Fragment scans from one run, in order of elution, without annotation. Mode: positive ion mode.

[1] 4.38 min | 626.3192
120.077 8
127.081 7
129.097 31
136.072 9
155.077 14
169.126 6
197.124 8
199.102 10
226.110 15
292.927 6
336.143 22
339.192 7
340.181 6
477.974 11
478.973 6
539.987 6
540.988 18
541.984 9
558.991 9
622.003 7
623.009 100
624.010 61

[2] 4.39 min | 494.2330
110.067 69
120.076 100
129.098 53
136.071 15
143.114 15
151.088 13
156.070 13
181.096 25
191.112 13
199.102 20
201.122 13
207.101 12
213.086 16
226.109 19
226.153 15
251.141 19
260.078 16
269.154 58
270.150 12
337.187 17
340.182 18
492.233 15

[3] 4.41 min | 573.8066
116.067 12
132.099 12
144.062 17
217.130 27
219.129 21
245.124 12
279.155 9
293.154 20
299.165 10
311.171 11
320.176 19
320.674 10
332.154 11
425.214 12
496.293 10
517.265 48
517.764 25
518.264 10
540.276 9
568.270 24
569.275 9
573.806 100

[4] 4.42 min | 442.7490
104.048 17
128.089 15
129.098 38
130.083 14
130.101 19
136.077 14
141.101 18
143.079 70
146.061 14
167.076 15
173.125 19
183.105 17
191.083 19
197.164 14
201.121 100
213.081 60
226.152 37
229.115 35
265.157 15
343.158 16
344.136 20
441.187 14

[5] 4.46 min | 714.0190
120.080 100
129.102 44
171.112 17
186.090 16
201.124 16
205.099 15
207.114 32
213.084 21
226.154 29
235.107 14
246.178 14
249.120 69
277.118 34
284.122 15
292.130 16
320.128 17
325.224 15
373.179 17
407.160 15
471.325 22
472.341 14
642.394 15

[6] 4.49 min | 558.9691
110.071 78
117.061 27
120.081 36
129.099 66
136.075 33
141.101 27
143.115 29
155.126 28
156.076 100
159.090 27
169.094 28
173.124 50
183.153 34
187.146 27
209.102 34
215.137 25
255.147 35
255.184 32
280.137 39
286.172 39
298.145 27
423.227 35

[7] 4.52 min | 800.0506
48.030 20
129.100 66
166.094 20
183.148 21
185.165 100
199.105 22
199.146 22
202.078 31
212.137 28
213.159 88
227.112 26
233.168 21
274.102 20
300.165 22
329.146 23
397.205 21
503.231 23
561.242 20
570.279 25
620.301 23
660.388 54
661.395 21

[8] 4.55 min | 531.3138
110.070 13
120.082 13
129.104 100
136.076 68
137.080 14
158.095 10
175.120 27
183.148 26
184.154 12
211.143 20
227.170 10
228.167 13
247.146 17
282.185 11
292.165 28
325.231 12
368.230 10
391.245 11
401.284 11
481.308 21
498.337 45
499.351 23

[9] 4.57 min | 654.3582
101.069 28
120.081 40
127.087 22
129.102 100
136.075 52
155.082 37
169.133 36
183.146 26
211.145 26
226.121 34
227.105 51
233.165 20
239.106 21
242.186 20
304.166 37
336.156 97
337.157 28
339.211 27
389.253 30
414.222 22
467.295 19
617.274 21

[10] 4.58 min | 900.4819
120.079 41
129.101 100
186.084 23
187.113 18
199.106 17
235.117 28
315.199 18
337.216 18
341.140 20
355.173 26
376.433 17
407.171 19
442.258 21
471.276 17
528.271 17
553.751 18
566.865 17
567.755 19
569.281 18
743.349 16
808.448 17
900.472 43

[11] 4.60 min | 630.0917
120.078 49
129.102 99
136.073 42
155.083 32
172.070 80
182.082 36
186.122 35
199.108 32
199.179 100
226.118 44
227.107 42
227.174 67
231.170 34
271.140 69
285.151 47
336.156 52
337.155 39
384.222 56
398.240 54
399.230 33
497.304 34
498.311 29

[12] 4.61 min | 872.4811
120.081 11
129.102 48
136.076 14
147.070 10
155.081 11
169.130 10
197.127 13
217.138 13
227.104 13
242.186 25
276.166 12
304.167 22
305.166 15
336.155 100
337.158 11
339.210 13
389.258 15
427.217 12
508.174 10
565.299 13
615.345 13
872.483 10

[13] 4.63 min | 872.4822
120.079 21
129.102 94
136.076 28
155.080 40
173.125 20
197.132 20
226.114 29
227.099 36
228.107 21
237.121 22
239.102 23
242.184 36
243.132 21
261.154 19
304.165 27
336.153 100
337.160 30
371.234 20
389.255 49
532.270 20
622.042 29
872.481 24

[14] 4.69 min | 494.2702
122.064 8
129.101 6
130.060 7
133.084 14
159.074 12
177.111 8
195.090 10
211.051 8
211.151 7
217.144 6
221.138 7
254.150 6
259.079 7
267.177 7
272.163 7
287.150 6
321.126 9
396.121 6
491.259 7
491.763 14
492.247 8
494.269 100

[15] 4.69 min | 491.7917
110.071 69
120.081 66
122.064 48
124.080 62
129.029 47
129.103 71
133.084 59
134.088 48
135.100 58
142.104 52
144.081 84
155.096 66
177.111 49
189.036 61
199.095 55
201.127 62
209.092 67
245.127 57
277.094 52
298.145 49
410.664 49
469.243 100

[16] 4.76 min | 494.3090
102.069 52
102.090 11
111.075 18
124.085 22
129.105 16
131.072 11
133.088 100
136.072 11
146.097 15
155.101 18
159.081 11
177.117 22
178.117 10
195.072 11
201.125 12
231.103 11
241.154 11
332.124 10
332.235 14
339.251 11
345.024 10
491.782 12

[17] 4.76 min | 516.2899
110.071 10
113.077 9
120.083 12
130.067 37
131.070 17
132.083 14
136.078 27
159.095 33
166.095 12
169.110 17
187.092 8
197.104 8
214.129 30
235.120 18
246.112 10
248.114 8
287.160 8
370.221 13
398.217 16
419.215 10
513.782 10
516.290 100

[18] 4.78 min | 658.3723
120.083 21
129.104 100
130.109 17
136.078 39
155.083 51
165.057 19
169.139 34
193.102 22
197.131 20
199.110 26
226.123 30
227.108 53
231.161 22
239.111 24
242.191 29
304.171 20
311.213 24
336.161 67
339.209 16
356.248 17
389.259 22
467.326 23

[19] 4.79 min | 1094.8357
129.104 59
153.101 54
197.136 56
201.118 86
202.085 68
203.082 41
226.160 84
228.056 47
229.106 56
245.083 41
262.108 100
349.142 71
494.757 43
498.274 43
535.292 42
608.306 61
608.806 62
608.837 46
639.383 46
867.488 63
911.534 60
987.532 50

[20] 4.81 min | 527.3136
102.069 15
104.054 7
110.073 12
120.082 11
122.065 8
124.083 11
129.104 8
131.073 11
133.089 100
134.092 15
135.100 7
136.080 8
144.079 31
155.103 10
156.108 7
166.090 22
175.095 13
177.116 71
201.127 9
221.142 20
331.180 7
525.302 8

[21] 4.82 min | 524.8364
102.070 30
110.074 10
120.083 8
122.064 11
124.081 17
133.089 100
134.092 10
136.075 14
144.078 23
155.103 14
157.093 9
166.095 19
177.115 68
179.125 8
199.096 12
199.128 10
221.140 25
239.109 8
308.143 7
349.191 7
391.178 8
479.271 9

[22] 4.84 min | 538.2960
120.081 11
124.080 8
129.103 23
130.065 8
133.087 16
144.076 13
158.092 10
159.092 9
166.087 19
167.090 12
173.126 11
177.112 24
187.112 14
231.161 11
270.153 8
283.169 9
340.149 8
535.297 9
535.778 11
536.291 11
536.788 10
538.296 100

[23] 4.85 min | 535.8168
102.064 34
110.070 27
120.077 28
127.047 19
129.102 22
133.087 100
143.076 20
144.078 41
155.108 19
169.096 19
177.113 48
188.107 20
189.125 32
205.118 22
227.095 25
244.173 20
251.120 22
265.119 35
308.675 22
481.243 23
513.267 20
513.818 20

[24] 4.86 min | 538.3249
102.066 28
115.074 5
124.081 31
129.102 5
133.085 100
134.088 6
142.099 4
146.092 23
155.099 23
169.099 5
170.056 4
173.132 5
177.111 34
199.114 6
207.119 7
211.143 5
226.158 5
282.154 6
283.187 4
466.887 4
532.796 4
535.820 6

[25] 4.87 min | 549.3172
102.067 18
110.069 7
120.081 6
122.062 9
124.080 14
133.085 100
134.089 13
144.076 54
146.094 13
155.096 16
166.090 28
175.095 12
177.111 59
188.103 7
210.112 7
221.140 23
287.146 8
303.143 8
375.195 8
391.199 10
437.235 8
507.278 7

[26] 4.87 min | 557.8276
110.069 14
124.080 15
129.101 17
131.069 16
133.086 100
134.087 15
144.077 62
146.093 11
155.102 12
166.089 43
167.085 13
175.100 13
177.112 83
188.100 37
210.115 12
221.138 31
222.146 12
240.107 17
265.166 23
303.144 14
375.200 16
419.228 12

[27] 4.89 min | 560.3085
103.060 2
120.082 3
129.101 3
133.084 14
144.076 10
166.090 6
177.112 7
178.115 4
188.105 3
215.133 3
221.143 3
253.099 4
287.152 3
310.193 3
376.174 2
387.242 3
426.203 3
432.216 3
435.223 3
557.293 6
557.803 9
560.310 100

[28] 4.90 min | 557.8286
110.071 65
120.079 32
129.102 32
132.113 24
133.085 98
144.077 93
155.103 29
166.090 31
177.110 100
188.100 42
201.120 26
210.115 38
213.082 56
221.140 54
275.129 24
314.158 26
341.138 32
369.171 30
391.193 29
403.212 27
469.331 28
475.707 24

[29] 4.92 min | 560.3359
102.066 37
111.073 8
117.092 7
120.079 16
124.081 24
129.102 10
131.067 9
133.086 100
134.088 16
146.093 22
155.097 26
168.104 8
175.098 11
177.111 46
183.145 6
188.104 8
199.122 8
211.144 8
219.121 7
221.136 7
223.154 6
557.295 11

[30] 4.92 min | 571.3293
102.066 12
110.070 16
120.081 29
124.081 17
133.086 100
134.087 11
141.098 9
144.077 56
146.093 10
155.098 28
166.091 29
175.097 13
177.112 83
188.101 10
209.103 9
221.137 24
251.152 8
265.164 9
280.139 23
283.170 9
393.223 13
525.291 8

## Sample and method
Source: Homo sapiens
Instrument: maXis
Sample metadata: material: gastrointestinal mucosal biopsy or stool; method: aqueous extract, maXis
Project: Human dataset
MassIVE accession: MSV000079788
